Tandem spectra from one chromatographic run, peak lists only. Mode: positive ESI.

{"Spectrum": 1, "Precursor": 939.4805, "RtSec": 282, "peaks": [[85.0270, 21], [109.0993, 20], [129.0522, 39], [133.0994, 23], [145.0468, 20], [145.0988, 21], [147.0621, 45], [147.1144, 32], [159.1135, 25], [175.1464, 34], [187.1471, 24], [201.1622, 28], [227.1773, 20], [239.0910, 19], [267.2095, 33], [269.2239, 100], [285.2166, 26], [287.2348, 59]]}

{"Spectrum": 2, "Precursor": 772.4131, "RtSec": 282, "peaks": [[121.0995, 4], [127.0361, 3], [130.0864, 3], [145.0462, 3], [149.1300, 3], [189.1620, 3], [256.1169, 5], [274.1255, 4], [292.1370, 18], [293.1377, 3], [400.1601, 6], [418.1707, 10], [436.1806, 24], [437.1826, 6], [454.1910, 100], [455.1949, 21], [456.1943, 5], [772.4116, 35]]}

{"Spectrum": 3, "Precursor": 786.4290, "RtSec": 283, "peaks": [[84.0796, 10], [121.0991, 5], [124.1101, 6], [144.0993, 14], [149.1300, 4], [189.1614, 4], [306.1520, 10], [307.1565, 2], [442.3313, 3], [450.1950, 14], [451.1980, 3], [466.1913, 14], [467.1931, 4], [468.2060, 100], [469.2102, 20], [470.2108, 4], [784.4507, 7], [786.4288, 83]]}

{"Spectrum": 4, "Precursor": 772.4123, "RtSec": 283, "peaks": [[85.0262, 4], [121.0993, 6], [130.0832, 6], [145.0466, 4], [147.1141, 3], [256.1179, 5], [274.1264, 7], [292.1374, 27], [400.1622, 10], [415.3212, 3], [418.1692, 12], [436.1814, 35], [437.1860, 5], [452.1726, 4], [454.1906, 100], [455.1943, 22], [456.1966, 4], [772.4146, 35]]}

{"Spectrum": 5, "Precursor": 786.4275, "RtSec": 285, "peaks": [[84.0785, 12], [109.0984, 3], [121.0978, 6], [124.1099, 7], [144.0993, 19], [147.1143, 3], [149.1288, 4], [189.1608, 5], [288.1439, 3], [306.1544, 11], [450.1971, 18], [451.1991, 3], [466.1911, 12], [468.2063, 100], [469.2096, 18], [470.2108, 6], [784.4479, 5], [786.4276, 77]]}

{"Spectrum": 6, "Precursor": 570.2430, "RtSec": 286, "peaks": [[107.0824, 12], [121.0977, 9], [135.1142, 13], [201.0038, 18], [219.0152, 24], [237.0250, 16], [261.0259, 91], [279.0369, 100], [280.0393, 9], [321.0475, 24], [333.0486, 12], [393.0700, 37], [399.1811, 11], [405.0688, 14], [467.1071, 14], [483.1022, 25], [489.2506, 14], [570.2410, 16]]}

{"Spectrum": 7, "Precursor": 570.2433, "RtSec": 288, "peaks": [[85.0273, 8], [93.0684, 12], [107.0832, 10], [109.0992, 14], [121.0982, 9], [135.1149, 12], [147.1148, 10], [201.0044, 16], [219.0159, 23], [237.0275, 11], [261.0260, 85], [279.0360, 100], [321.0461, 23], [393.0681, 23], [405.0708, 17], [483.1000, 19], [489.2498, 12], [570.2402, 8]]}

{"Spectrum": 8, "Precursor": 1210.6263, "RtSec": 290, "peaks": [[84.0798, 3], [85.0264, 2], [129.0523, 5], [144.0990, 5], [147.0628, 5], [271.2393, 2], [306.1530, 6], [450.1959, 14], [451.1961, 4], [466.1895, 7], [467.1929, 2], [468.2063, 90], [469.2094, 17], [470.2115, 4], [614.2634, 2], [756.4543, 2], [1064.5586, 3], [1210.6251, 100]]}

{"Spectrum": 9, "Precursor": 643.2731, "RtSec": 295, "peaks": [[85.0270, 20], [121.0988, 24], [127.0370, 18], [145.0475, 44], [163.0573, 26], [189.1611, 20], [207.0623, 25], [261.0257, 23], [279.0372, 19], [301.2151, 22], [321.0498, 16], [325.1051, 44], [351.0865, 29], [407.0836, 100], [472.2145, 48], [472.7187, 29], [509.1151, 28], [643.2686, 17]]}

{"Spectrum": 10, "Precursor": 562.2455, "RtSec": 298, "peaks": [[85.0270, 12], [107.0836, 16], [121.0988, 12], [135.1149, 11], [201.0039, 29], [203.0200, 10], [219.0157, 24], [237.0243, 12], [261.0258, 90], [262.0289, 11], [271.2392, 12], [279.0365, 100], [317.0520, 15], [321.0471, 19], [393.0688, 28], [405.0695, 35], [467.1065, 45], [489.2496, 16]]}

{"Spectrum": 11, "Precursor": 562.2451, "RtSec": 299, "peaks": [[85.0272, 10], [107.0836, 18], [109.0993, 11], [121.0990, 13], [135.1140, 17], [185.0092, 14], [201.0038, 26], [219.0148, 22], [237.0261, 11], [261.0257, 91], [279.0369, 100], [317.0537, 13], [321.0479, 22], [393.0688, 27], [405.0685, 37], [467.1062, 41], [489.2538, 18], [562.2438, 12]]}

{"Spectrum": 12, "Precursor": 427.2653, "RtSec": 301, "peaks": [[425.2503, 14], [427.2645, 100]]}

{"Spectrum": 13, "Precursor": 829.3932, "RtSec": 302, "peaks": [[124.1090, 5], [146.0563, 9], [250.1523, 100], [251.1551, 15], [293.1260, 7], [310.1882, 11], [312.2021, 5], [338.1849, 20], [356.1969, 19], [357.1964, 5], [363.0879, 19], [365.1042, 14], [474.1974, 6], [667.3317, 16], [668.3312, 6], [723.3502, 7], [826.4608, 7], [829.3869, 90]]}

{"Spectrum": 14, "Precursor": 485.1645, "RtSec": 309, "peaks": [[117.0304, 3], [127.0375, 3], [145.0262, 29], [146.0278, 3], [149.0578, 4], [177.0521, 100], [178.0560, 11], [305.0992, 2]]}

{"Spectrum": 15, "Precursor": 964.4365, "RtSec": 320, "peaks": [[107.0822, 13], [121.0979, 10], [135.1115, 11], [145.0467, 14], [489.2511, 15], [622.3171, 74], [622.8206, 47], [623.3250, 35], [623.8273, 19], [647.2666, 12], [712.3486, 12], [720.3433, 13], [759.3430, 13], [793.3754, 100], [793.8799, 75], [794.3804, 48], [794.8817, 21], [964.4354, 48]]}

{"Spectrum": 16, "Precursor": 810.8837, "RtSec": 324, "peaks": [[121.0992, 22], [129.0513, 20], [145.0470, 19], [177.0519, 100], [323.1090, 42], [481.2011, 16], [489.2497, 18], [535.2216, 17], [543.2278, 29], [549.2880, 55], [549.7906, 45], [550.2913, 26], [553.2314, 20], [639.3216, 26], [639.8236, 25], [640.3239, 26], [720.3486, 20], [810.8852, 21]]}

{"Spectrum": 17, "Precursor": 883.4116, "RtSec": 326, "peaks": [[107.0838, 9], [121.0984, 10], [129.0524, 11], [149.1313, 11], [261.0267, 14], [279.0363, 17], [321.0481, 12], [568.7296, 9], [579.2470, 12], [639.3300, 12], [639.8239, 11], [678.8182, 11], [712.3506, 100], [712.8519, 80], [713.3548, 60], [713.8610, 23], [714.3597, 11], [883.4106, 27]]}

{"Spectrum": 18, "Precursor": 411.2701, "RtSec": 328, "peaks": [[109.0256, 5], [127.0361, 9], [409.2555, 34], [411.2699, 100]]}

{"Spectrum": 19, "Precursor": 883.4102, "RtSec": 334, "peaks": [[107.0828, 10], [121.0994, 12], [261.0269, 14], [279.0361, 18], [321.0477, 25], [414.1721, 10], [467.1046, 13], [489.2182, 35], [489.7171, 18], [490.2195, 10], [561.2386, 10], [579.2486, 14], [712.3506, 100], [712.8514, 94], [713.3538, 47], [713.8596, 18], [714.3551, 10], [883.4122, 40]]}

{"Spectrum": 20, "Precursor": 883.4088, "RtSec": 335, "peaks": [[121.0989, 22], [147.1158, 15], [261.0251, 26], [279.0375, 23], [321.0476, 19], [363.0853, 15], [467.1006, 22], [489.2175, 40], [489.7189, 19], [561.2322, 14], [579.2503, 22], [639.3213, 14], [678.3206, 13], [712.3491, 100], [712.8538, 87], [713.3533, 43], [713.8588, 17], [883.4061, 32]]}

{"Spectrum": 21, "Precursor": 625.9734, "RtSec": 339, "peaks": [[84.0789, 3], [261.0245, 4], [279.0377, 3], [393.9669, 2], [413.9778, 3], [468.2070, 3], [475.9897, 2], [477.9923, 4], [478.9893, 4], [540.0051, 6], [541.0100, 7], [558.0195, 2], [559.0218, 3], [622.0294, 19], [623.0308, 100], [624.0339, 16]]}

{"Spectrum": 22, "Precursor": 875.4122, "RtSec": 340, "peaks": [[135.1151, 10], [261.0248, 12], [279.0375, 12], [321.0446, 9], [489.2535, 10], [529.2479, 9], [533.2948, 8], [563.2523, 9], [631.3231, 18], [631.8272, 11], [670.3221, 13], [670.8204, 10], [704.3526, 100], [704.8553, 88], [705.3582, 46], [705.8599, 21], [706.3615, 8], [875.4114, 18]]}

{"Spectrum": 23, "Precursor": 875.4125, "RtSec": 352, "peaks": [[121.0979, 12], [135.1151, 10], [261.0254, 14], [279.0367, 20], [321.0475, 17], [467.1071, 16], [489.2164, 38], [489.7153, 16], [490.2213, 9], [563.2541, 21], [631.3214, 10], [670.3193, 12], [670.8247, 9], [704.3538, 100], [704.8544, 84], [705.3580, 49], [705.8563, 21], [875.4120, 23]]}

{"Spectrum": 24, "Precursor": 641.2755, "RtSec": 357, "peaks": [[145.0465, 7], [200.0400, 5], [263.0582, 49], [333.2006, 6], [344.0840, 100], [345.0860, 7], [381.0697, 7], [398.1941, 11], [398.6937, 8], [479.2198, 25], [479.7233, 18], [480.2262, 6], [488.2251, 7], [488.7297, 5], [525.1085, 5], [560.2491, 8], [560.7493, 5], [641.2726, 55]]}

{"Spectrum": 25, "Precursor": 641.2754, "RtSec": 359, "peaks": [[145.0471, 6], [263.0562, 64], [272.0671, 5], [333.2009, 6], [335.1795, 6], [344.0846, 100], [345.0852, 10], [381.0696, 7], [398.1892, 16], [398.6931, 7], [479.2235, 26], [479.7238, 17], [480.2240, 9], [488.2313, 8], [488.7244, 5], [560.2463, 8], [560.7441, 6], [641.2737, 58]]}

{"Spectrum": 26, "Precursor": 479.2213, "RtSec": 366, "peaks": [[98.9742, 5], [158.9954, 8], [177.0049, 6], [191.0364, 5], [201.0042, 7], [219.0162, 9], [261.0249, 10], [263.0595, 22], [272.0613, 8], [273.0638, 5], [326.1742, 7], [326.6770, 4], [335.1765, 11], [398.1932, 61], [398.6945, 27], [399.2004, 8], [460.3316, 5], [479.2218, 100]]}

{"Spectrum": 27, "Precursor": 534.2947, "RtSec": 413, "peaks": [[109.0992, 11], [121.0989, 11], [123.1155, 10], [130.9990, 9], [135.1147, 13], [147.0293, 9], [149.1302, 17], [156.0340, 19], [163.1462, 9], [196.1093, 10], [243.2090, 12], [261.2188, 69], [262.2194, 9], [277.1354, 100], [293.0529, 16], [317.1752, 13], [353.2666, 10], [534.2945, 24]]}

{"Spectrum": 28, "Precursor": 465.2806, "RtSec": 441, "peaks": [[221.0316, 13], [337.2055, 21], [353.2047, 12], [465.2834, 100]]}

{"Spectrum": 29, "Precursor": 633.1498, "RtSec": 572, "peaks": [[167.0525, 2], [223.0608, 5], [225.0570, 4], [281.0462, 5], [285.0089, 3], [287.0043, 3], [299.0543, 3], [301.0569, 3], [302.0558, 3], [355.0702, 6], [356.0652, 6], [357.0637, 8], [361.0265, 3], [633.1492, 100]]}

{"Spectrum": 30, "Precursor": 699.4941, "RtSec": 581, "peaks": [[95.0840, 13], [109.0985, 8], [148.9956, 20], [149.1305, 8], [155.0099, 7], [183.0421, 17], [239.2365, 15], [313.2718, 17], [571.4702, 7], [573.4863, 52], [574.4854, 20], [575.5035, 76], [576.5060, 22], [577.5181, 100], [578.5251, 15], [599.5012, 7], [603.5344, 10], [697.4811, 10]]}

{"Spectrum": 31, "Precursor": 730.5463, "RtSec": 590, "peaks": [[95.0841, 4], [109.0994, 6], [111.1148, 3], [121.0993, 5], [123.1156, 3], [135.1158, 3], [148.9963, 3], [149.1342, 3], [183.0388, 9], [247.2402, 5], [265.2520, 14], [339.2868, 13], [601.5167, 29], [602.5186, 14], [603.5353, 100], [604.5384, 43], [605.5421, 11], [727.5183, 3]]}

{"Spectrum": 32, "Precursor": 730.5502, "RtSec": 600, "peaks": [[95.0829, 4], [97.1011, 3], [109.0989, 5], [135.1147, 6], [148.9978, 3], [149.1309, 3], [183.0390, 9], [184.0702, 3], [247.2363, 5], [263.2373, 3], [265.2492, 12], [339.2888, 10], [601.5182, 24], [602.5230, 17], [603.5339, 100], [604.5402, 39], [605.5383, 12], [727.5219, 7]]}

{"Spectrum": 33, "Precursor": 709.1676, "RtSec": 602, "peaks": [[579.5189, 5], [707.1703, 100], [709.1695, 42]]}

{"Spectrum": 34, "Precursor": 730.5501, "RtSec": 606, "peaks": [[95.0827, 3], [109.0988, 4], [123.1131, 3], [135.1157, 4], [148.9944, 3], [183.0402, 8], [247.2374, 3], [265.2511, 14], [337.2720, 3], [339.2887, 9], [601.5161, 25], [602.5215, 12], [603.5344, 100], [604.5370, 35], [605.5376, 9], [727.4704, 5], [727.5162, 6], [728.4772, 4]]}

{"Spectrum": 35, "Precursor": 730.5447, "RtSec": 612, "peaks": [[95.0841, 4], [109.0986, 3], [111.1175, 3], [121.0990, 5], [148.9941, 6], [155.0067, 4], [183.0385, 9], [247.2402, 3], [265.2493, 14], [339.2896, 12], [447.2879, 3], [579.5219, 3], [601.5179, 22], [602.5203, 12], [603.5335, 100], [604.5360, 39], [605.5370, 7], [727.5164, 6]]}

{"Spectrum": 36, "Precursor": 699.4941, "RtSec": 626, "peaks": [[95.0838, 9], [135.1154, 9], [148.9953, 43], [183.0383, 15], [239.2343, 16], [265.2513, 9], [313.2733, 13], [339.2896, 10], [571.4661, 25], [573.4877, 46], [574.4954, 16], [575.5045, 58], [576.5078, 27], [577.5183, 100], [578.5207, 25], [599.5060, 9], [697.4795, 21], [699.4941, 11]]}

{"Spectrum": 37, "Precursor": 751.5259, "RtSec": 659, "peaks": [[97.0991, 4], [148.9951, 100], [469.2651, 10], [470.2750, 5], [601.5151, 7], [602.5168, 4], [603.5349, 29], [604.5416, 13], [605.5403, 4], [623.4988, 16], [624.5064, 6], [625.5152, 49], [626.5204, 22], [627.5331, 5], [629.5474, 4], [748.4934, 34], [749.5004, 29], [751.5269, 61]]}

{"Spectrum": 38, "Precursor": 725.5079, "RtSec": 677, "peaks": [[95.0841, 5], [148.9953, 100], [443.2529, 4], [469.2654, 3], [575.5040, 10], [576.5062, 5], [577.5207, 26], [578.5235, 9], [597.4839, 15], [598.4902, 10], [599.5015, 41], [600.4974, 16], [601.5117, 8], [603.5336, 14], [617.5173, 3], [722.4752, 7], [723.4924, 23], [725.5111, 52]]}

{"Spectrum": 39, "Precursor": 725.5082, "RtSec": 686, "peaks": [[95.0843, 6], [135.1133, 5], [148.9942, 100], [265.2497, 4], [443.2519, 7], [469.2677, 11], [575.4990, 8], [576.5090, 4], [577.5196, 30], [578.5211, 10], [597.4868, 20], [598.4829, 9], [599.5021, 44], [600.5041, 12], [601.5107, 8], [603.5334, 12], [723.4930, 21], [725.5118, 53]]}

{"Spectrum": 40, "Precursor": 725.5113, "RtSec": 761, "peaks": [[148.9948, 100], [226.9483, 5], [467.2522, 8], [469.2714, 6], [575.4999, 18], [576.5085, 8], [577.5145, 18], [578.5244, 11], [597.4817, 24], [598.4893, 8], [599.4999, 30], [600.5038, 12], [603.5388, 7], [685.4327, 10], [722.4882, 7], [723.4886, 39], [725.5120, 56]]}

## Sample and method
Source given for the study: food metagenome
Mass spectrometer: maXis
Material: paprika_ground
Setting: solid material, frozen
Food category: food_source_plant
Method: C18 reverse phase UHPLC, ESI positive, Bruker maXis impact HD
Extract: ethanol-water (19:1)
Data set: GFOP - Food - Beverage - Data set 1
